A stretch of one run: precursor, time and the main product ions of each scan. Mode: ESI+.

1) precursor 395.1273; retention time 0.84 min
395.1325/1000, 355.9811/197, 232.0758/175, 229.8462/132, 160.9938/85

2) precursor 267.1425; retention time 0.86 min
267.1459/1000, 208.0926/167, 137.0217/125, 250.1180/87, 204.9275/84, 83.0841/67, 207.1075/52, 114.1044/40

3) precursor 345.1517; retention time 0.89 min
345.1536/1000, 245.9387/173, 179.1376/117, 272.1184/112, 341.9814/87, 149.8627/67

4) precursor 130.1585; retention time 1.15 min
130.1602/1000, 127.7269/123, 91.1555/67, 112.0015/55

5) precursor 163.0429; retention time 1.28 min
145.0260/1000, 122.9927/758, 139.9731/586, 149.0363/465, 135.0406/424, 117.0496/414, 139.9990/374, 140.1143/202

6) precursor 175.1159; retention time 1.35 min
133.9300/1000, 156.9583/521, 151.9333/455, 130.0988/294, 90.0710/287, 158.0910/282, 117.0860/192, 134.0213/54

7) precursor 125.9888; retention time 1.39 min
84.9601/1000, 102.9712/687, 124.0441/169, 81.0329/166

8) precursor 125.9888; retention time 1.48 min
84.9590/1000, 102.9699/108, 97.0304/39

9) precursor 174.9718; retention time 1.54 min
174.9718/1000, 160.9890/131, 97.9688/108, 162.0021/106, 74.9321/99, 130.0855/81, 156.9636/81

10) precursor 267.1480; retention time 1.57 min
267.1462/1000, 207.1078/350, 114.1004/217, 137.0184/190, 208.1019/160, 250.1499/152, 238.8728/136, 179.1404/110,
125.0939/96, 246.0293/37

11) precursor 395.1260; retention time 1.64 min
395.1299/1000, 392.9902/138

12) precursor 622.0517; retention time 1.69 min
193.0667/1000, 269.9944/960, 246.9250/773, 310.0134/640, 394.0003/640, 221.0799/627, 263.9044/560, 477.9763/560,
601.9280/480, 416.2659/440, 413.9815/427, 229.9279/387, 540.0118/227, 393.9608/213

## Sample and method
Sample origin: Rosmarinus officinalis
Mass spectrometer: Maxis II qTOF
Setting: plant zone 9
Material: leaf
Method: Maxis II qTOF
Project: Rosmarinus officinalis - Rosemary plant - 3D molecular cartography
Keywords: Rosmary, 3d molecular cartography
